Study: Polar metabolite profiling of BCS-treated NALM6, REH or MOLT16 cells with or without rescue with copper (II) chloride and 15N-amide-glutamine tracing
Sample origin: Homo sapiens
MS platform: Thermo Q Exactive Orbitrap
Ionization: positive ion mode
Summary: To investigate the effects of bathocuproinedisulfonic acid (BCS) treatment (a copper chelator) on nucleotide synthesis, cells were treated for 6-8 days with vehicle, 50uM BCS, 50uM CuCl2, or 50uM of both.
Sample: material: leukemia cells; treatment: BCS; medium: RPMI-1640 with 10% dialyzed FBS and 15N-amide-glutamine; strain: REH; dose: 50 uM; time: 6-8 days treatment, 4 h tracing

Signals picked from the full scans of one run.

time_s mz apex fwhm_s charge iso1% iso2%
547 119.090 1.0e5 13 - - -
551 123.055 9.1e5 22 - - -
551 523.048 6.3e5 10 - - -
551 789.125 5.0e5 10 - - -
551 501.066 4.4e5 9 - - -
551 126.026 3.8e5 9 - - -
551 273.018 3.4e5 12 - - -
551 148.054 3.0e5 18 - - -
551 140.034 2.1e5 23 - - -
551 914.143 2.0e5 12 - - -
551 376.050 1.9e5 9 - - -
551 125.985 1.7e5 9 - - -
551 213.160 1.5e5 18 - - -
551 88.022 1.4e5 18 - - -
553 218.066 9.3e5 15 - - -
553 140.082 8.1e5 12 - - -
553 398.031 4.8e5 13 - - -
553 85.052 4.7e5 7 - - -
553 773.070 3.8e5 9 - - -
553 419.080 2.9e5 31 - - -
553 202.109 2.5e5 12 - - -
553 153.029 2.1e5 10 - - -
553 261.107 1.7e5 18 - - -
553 298.038 1.5e5 10 - - -
554 266.086 5.7e5 23 - - -
554 236.076 4.3e5 25 - - -
554 108.011 3.7e5 16 - - -
554 143.049 3.6e5 13 - - -
554 75.031 2.7e5 15 - - -
554 172.133 2.1e5 25 - - -
554 84.042 1.8e5 10 - - -
554 103.052 1.7e5 9 - - -
554 420.318 1.1e5 21 - - -
556 201.051 9.1e5 15 - - -
556 508.123 5.6e5 15 - - -
556 183.040 4.4e5 18 - - -
556 437.091 4.2e5 12 - - -
556 144.982 3.9e5 39 - - -
556 127.022 3.2e5 13 - - -
556 348.138 3.1e5 19 - - -
556 611.082 3.1e5 15 - - -
556 85.041 2.9e5 21 - - -
556 164.085 2.5e5 45 - - -
556 80.049 2.1e5 12 - - -
556 449.050 1.9e5 12 - - -
557 130.042 6.6e5 19 - - -
557 130.059 5.2e5 9 - - -
557 416.066 4.2e5 19 - - -
557 350.118 4.1e5 23 - - -
557 202.071 3.5e5 25 - - -
557 99.055 2.7e5 13 - - -
557 358.123 2.5e5 22 - - -
557 136.039 2.4e5 16 - - -
557 500.055 2.2e5 7 - - -
557 353.117 2.1e5 25 - - -
557 117.102 1.6e5 13 - - -
557 73.028 1.1e5 12 - - -
559 148.085 5.3e5 18 - - -
559 274.091 1.5e5 22 - - -
559 288.070 1.4e5 22 - - -
560 486.071 6.2e5 19 - - -
560 248.076 4.4e5 19 - - -
560 458.085 3.7e5 10 - - -
560 214.032 3.2e5 13 - - -
560 365.081 3.1e5 19 - - -
560 148.093 2.9e5 19 - - -
560 130.066 2.7e5 19 - - -
560 222.061 2.7e5 16 - - -
560 245.065 2.7e5 13 - - -
560 262.091 2.4e5 22 - - -
560 284.028 2.4e5 9 - - -
560 367.003 2.2e5 21 - - -
560 133.101 2.1e5 10 - - -
560 370.096 1.8e5 10 - - -
560 760.576 1.4e5 10 - - -
562 244.081 8.0e5 15 - - -
562 237.006 5.8e5 13 - - -
562 255.016 5.7e5 12 - - -
562 360.148 5.2e5 16 - - -
562 344.071 4.2e5 15 - - -
562 352.086 2.6e5 28 - - -
562 375.051 2.4e5 10 - - -
562 408.112 1.9e5 19 - - -
562 312.081 1.5e5 10 - - -
562 124.040 1.4e5 12 - - -
563 365.103 9.2e5 9 - - -
563 74.024 9.0e5 9 - - -
563 227.066 8.8e5 12 - - -
563 95.013 8.8e5 18 - - -
563 377.086 8.7e5 18 - - -
563 351.042 8.1e5 13 - - -
563 178.043 8.1e5 12 - - -
563 429.058 7.6e5 12 1 27 -
563 88.039 7.6e5 7 - - -
563 276.997 7.2e5 15 - - -
563 363.113 7.2e5 9 - - -
563 197.056 7.0e5 12 - - -
563 311.050 6.4e5 13 - - -
563 136.061 6.2e5 16 - - -
563 447.104 5.8e5 13 - - -
563 265.102 5.4e5 18 - - -
563 156.029 5.3e5 28 - - -
563 179.045 5.3e5 12 - - -
563 666.130 5.0e5 12 - - -
563 693.131 4.8e5 13 - - -
563 393.101 4.8e5 18 - - -
563 492.114 4.6e5 12 - - -
563 340.086 4.2e5 19 - - -
563 368.080 4.1e5 19 - - -
563 277.102 4.0e5 28 - - -
563 743.086 4.0e5 10 - - -
563 381.112 3.9e5 22 - - -
563 113.023 3.6e5 16 - - -
563 267.060 3.2e5 9 - - -
563 318.080 3.1e5 18 - - -
563 433.091 3.0e5 10 - - -
563 189.051 2.8e5 9 - - -
563 276.089 2.8e5 22 - - -
563 229.081 2.8e5 16 - - -
563 264.083 2.6e5 12 - - -
563 159.029 2.6e5 19 - - -
563 258.053 2.5e5 18 - - -
563 517.130 2.5e5 7 - - -
563 211.071 2.1e5 21 - - -
563 508.054 2.1e5 15 - - -
563 463.119 2.1e5 16 - - -
563 386.118 1.9e5 19 - - -
563 267.118 1.9e5 15 - - -
563 414.059 1.9e5 9 - - -
563 385.043 1.8e5 9 - - -
563 205.082 1.8e5 16 - - -
563 387.102 1.7e5 18 - - -
565 173.056 8.2e5 22 - - -
565 551.074 5.5e5 18 1 39 -
565 192.087 5.3e5 28 - - -
565 105.110 5.2e5 18 - - -
565 304.065 4.6e5 21 - - -
565 155.045 4.5e5 18 - - -
565 133.066 4.0e5 12 - - -
565 270.053 3.1e5 22 - - -
565 567.051 2.9e5 16 - - -
565 158.045 2.7e5 28 - - -
565 262.102 2.5e5 12 - - -
565 308.096 2.5e5 15 - - -
565 189.087 2.4e5 25 - - -
565 296.050 2.4e5 15 - - -
565 258.060 2.3e5 26 - - -
565 246.060 2.3e5 16 - - -
565 552.102 2.3e5 10 - - -
565 171.029 2.2e5 12 - - -
565 292.101 2.2e5 16 - - -
565 435.019 2.1e5 12 - - -
565 290.085 2.0e5 18 - - -
565 342.101 2.0e5 13 - - -
565 209.056 2.0e5 12 - - -
565 461.015 2.0e5 12 - - -
565 396.112 2.0e5 15 - - -
565 460.203 1.9e5 102 - - -
565 320.059 1.7e5 10 - - -
565 362.107 1.6e5 16 - - -
565 415.097 1.6e5 7 - - -
565 177.066 1.6e5 10 - - -
565 375.102 1.5e5 10 - - -
565 252.070 1.5e5 12 - - -
565 163.071 1.4e5 12 - - -
568 167.082 9.2e5 32 - - -
568 201.087 7.5e5 7 - - -
568 213.087 6.8e5 16 - - -
568 249.118 6.7e5 26 - - -
568 219.097 5.1e5 7 - - -
568 230.027 4.9e5 9 - - -
568 203.103 4.7e5 10 - - -
568 320.107 4.5e5 15 - - -
568 272.087 4.3e5 10 - - -
568 430.090 4.2e5 32 - - -
568 319.076 4.0e5 19 - - -
568 273.071 3.9e5 6 - - -
568 345.041 3.6e5 9 - - -
568 287.086 3.6e5 26 - - -
568 306.081 3.5e5 19 - - -
568 349.075 3.5e5 15 - - -
568 132.102 3.5e5 12 - - -
568 456.070 3.4e5 12 - - -
568 195.077 3.3e5 18 - - -
568 164.056 3.3e5 15 - - -
568 235.092 3.2e5 19 - - -
568 155.082 3.2e5 19 - - -
568 142.050 3.1e5 19 - - -
568 333.105 3.0e5 12 - - -
568 306.128 2.9e5 29 - - -
568 238.092 2.7e5 29 - - -
568 183.077 2.7e5 15 - - -
568 317.096 2.7e5 32 - - -
568 159.077 2.7e5 18 - - -
568 377.117 2.5e5 15 - - -
568 127.039 2.5e5 19 - - -
568 474.081 2.4e5 19 - - -
568 319.062 2.4e5 12 - - -
568 184.108 2.4e5 9 - - -
568 153.066 2.4e5 18 - - -
568 279.089 2.3e5 23 - - -
568 170.044 2.3e5 19 - - -
568 187.072 2.2e5 16 - - -
568 337.086 2.1e5 7 - - -
568 344.057 2.0e5 13 - - -
568 398.016 2.0e5 18 - - -
568 242.065 2.0e5 7 - - -
568 97.028 1.8e5 15 - - -
568 449.104 1.7e5 10 - - -
568 251.112 1.7e5 20 - - -
568 344.096 1.5e5 10 - - -
568 204.087 1.4e5 13 - - -
569 185.056 9.3e5 13 - - -
569 172.061 8.6e5 10 - - -
569 335.090 7.6e5 18 - - -
569 178.071 7.5e5 12 - - -
569 86.060 7.5e5 7 - - -
569 264.070 7.3e5 21 - - -
569 263.075 7.0e5 10 - - -
569 433.107 7.0e5 13 - - -
569 296.096 6.7e5 19 - - -
569 316.063 6.6e5 9 - - -
569 364.123 6.1e5 22 - - -
569 221.077 5.3e5 13 - - -
569 361.084 4.8e5 13 - - -
569 160.061 4.8e5 23 - - -
569 324.091 4.0e5 22 - - -
569 157.080 3.8e5 22 - - -
569 213.048 3.8e5 10 - - -
569 281.060 3.6e5 34 - - -
569 322.094 3.4e5 9 - - -
569 312.091 3.2e5 19 - - -
569 176.055 3.2e5 19 - - -
569 249.071 2.9e5 9 - - -
569 337.093 2.8e5 16 - - -
569 379.135 2.6e5 13 - - -
569 222.097 2.5e5 13 - - -
569 223.092 2.5e5 38 - - -
569 346.061 2.4e5 12 - - -
569 431.092 2.4e5 19 - - -
569 234.097 2.2e5 9 - - -
569 261.071 2.2e5 13 - - -
569 349.085 1.6e5 9 - - -
569 301.065 1.4e5 9 - - -
571 87.044 6.2e5 12 - - -
571 175.072 6.2e5 12 - - -
571 391.097 5.5e5 13 - - -
571 181.097 4.4e5 26 - - -
572 148.107 7.3e5 6 - - -
572 369.052 5.2e5 15 - - -
572 507.113 5.0e5 9 - - -
572 139.050 3.9e5 29 - - -
572 315.080 2.7e5 10 - - -
572 285.093 2.3e5 54 - - -
573 230.113 1.7e5 22 - - -
575 198.052 5.2e5 12 - - -
575 130.012 4.8e5 12 - - -
575 130.090 3.9e5 18 - - -
575 98.984 3.7e5 6 - - -
575 107.066 2.3e5 10 - - -
575 333.176 2.2e5 9 - - -
575 85.041 2.1e5 13 - - -
575 303.100 2.0e5 13 - - -
575 192.025 1.8e5 12 - - -
575 346.112 1.5e5 15 - - -
575 79.043 1.4e5 13 - - -
576 130.046 7.8e5 13 - - -
576 130.088 4.9e5 12 - - -
576 85.028 4.9e5 26 - - -
576 232.092 4.9e5 19 - - -
576 181.090 4.6e5 20 - - -
576 317.082 3.7e5 10 - - -
576 368.089 3.5e5 9 - - -
576 241.082 3.0e5 25 - - -
576 89.055 2.2e5 10 - - -
576 153.071 2.0e5 9 - - -
576 240.107 1.7e5 19 - - -
576 227.102 1.4e5 16 - - -
578 156.042 8.5e5 13 - - -
578 184.139 5.7e5 22 - - -
578 295.112 5.4e5 20 - - -
578 222.029 4.8e5 12 - - -
578 86.096 2.7e5 6 - - -
578 158.165 2.4e5 9 - - -
578 122.071 2.2e5 57 - - -
578 194.085 1.3e5 9 - - -
579 110.057 8.6e5 13 - - -
579 265.111 8.3e5 41 - - -
579 148.013 8.2e5 15 - - -
579 100.112 6.4e5 19 - - -
579 538.135 5.3e5 10 - - -
579 399.129 3.8e5 7 - - -
579 371.040 2.7e5 15 - - -
579 377.165 2.2e5 12 - - -
579 129.066 2.0e5 17 - - -
579 102.128 1.7e5 7 - - -
579 245.193 1.6e5 32 - - -
579 71.073 1.6e5 12 - - -
581 185.071 9.0e5 17 - - -
581 238.045 3.6e5 10 - - -
581 126.055 2.7e5 28 - - -
581 146.165 2.4e5 31 - - -
581 148.042 2.3e5 12 - - -
581 179.064 2.2e5 28 - - -
581 173.202 2.1e5 255 - - -
581 242.126 1.7e5 10 - - -
581 163.133 1.6e5 41 - - -
581 80.973 1.5e5 28 - - -
581 263.048 1.3e5 7 - - -
582 516.152 3.7e5 15 - - -
582 340.026 2.9e5 13 - - -
582 318.080 2.2e5 15 - - -
582 604.060 2.1e5 6 - - -
582 117.102 1.3e5 54 - - -
584 184.084 5.9e5 25 - - -
584 298.095 2.8e5 13 - - -
584 446.067 1.9e5 10 - - -
584 264.047 1.7e5 17 - - -
584 260.123 1.6e5 13 - - -
584 145.050 1.2e5 10 - - -
585 122.097 9.3e5 53 - - -
585 280.135 5.4e5 184 - - -
585 237.108 4.0e5 22 - - -
585 96.044 3.7e5 22 - - -
585 136.112 2.8e5 64 - - -
585 186.053 2.2e5 9 - - -
585 721.503 1.8e5 95 - - -
587 171.138 7.2e5 634 - - -
587 98.984 6.3e5 7 - - -
587 710.113 4.4e5 7 - - -
587 680.474 2.2e5 23 - - -
587 663.451 2.0e5 25 - - -
587 476.114 1.8e5 29 - - -
587 420.318 1.5e5 26 - - -
587 184.101 1.4e5 16 - - -
587 285.118 1.4e5 9 - - -
587 115.039 1.4e5 12 - - -
587 138.091 1.4e5 16 - - -
587 329.004 1.3e5 19 - - -
587 156.066 1.3e5 10 - - -
588 159.077 3.8e5 12 - - -
588 263.054 2.5e5 17 - - -
588 190.082 2.3e5 45 - - -
588 262.091 2.1e5 33 - - -
588 359.107 1.7e5 32 - - -
588 351.042 1.4e5 22 - - -
588 276.195 1.2e5 7 - - -
589 136.061 6.9e5 10 - - -
589 345.104 4.9e5 13 - - -
589 197.092 4.4e5 39 - - -
589 280.102 3.5e5 31 - - -
589 837.141 3.5e5 9 - - -
589 584.145 3.4e5 25 - - -
589 530.054 2.0e5 19 - - -
589 202.071 1.7e5 61 - - -
589 351.074 1.7e5 6 - - -
589 174.076 1.4e5 28 - - -
589 88.022 1.2e5 20 - - -
589 408.111 1.2e5 10 - - -
591 543.027 3.8e5 19 - - -
591 176.103 3.7e5 20 - - -
591 92.046 2.0e5 12 - - -
591 86.096 1.7e5 16 - - -
591 84.046 1.3e5 10 - - -
592 399.249 3.3e5 591 - - -
592 475.094 1.9e5 19 - - -
592 128.144 1.1e5 10 - - -
592 164.056 1.1e5 17 - - -
594 376.025 4.4e5 13 - - -
594 336.139 4.2e5 15 - - -
594 560.077 3.5e5 15 - - -
594 311.050 3.3e5 15 - - -
594 428.092 3.2e5 10 - - -
594 177.033 3.0e5 15 - - -
594 126.266 2.4e5 15 - - -
594 505.371 2.4e5 13 - - -
594 340.987 2.1e5 15 - - -
594 430.035 2.1e5 10 - - -
594 358.123 1.9e5 16 - - -
594 227.066 1.7e5 22 - - -
594 191.045 1.1e5 6 - - -
594 160.007 1.1e5 15 - - -
595 981.139 8.5e5 12 - - -
595 677.077 5.3e5 12 - - -
595 437.091 5.1e5 20 - - -
595 320.072 4.6e5 12 - - -
595 172.072 2.2e5 29 - - -
595 504.767 2.1e5 13 - - -
595 529.048 2.0e5 20 - - -
595 309.226 2.0e5 38 - - -
595 212.165 1.8e5 556 - - -
595 699.059 1.8e5 12 - - -
595 356.086 1.8e5 10 - - -
595 267.060 1.5e5 6 - - -
595 115.123 1.5e5 10 - - -
595 984.139 1.2e5 7 - - -
597 190.048 7.0e5 13 - - -
597 454.118 6.4e5 12 - - -
597 528.055 5.9e5 19 - - -
597 505.038 5.4e5 16 - - -
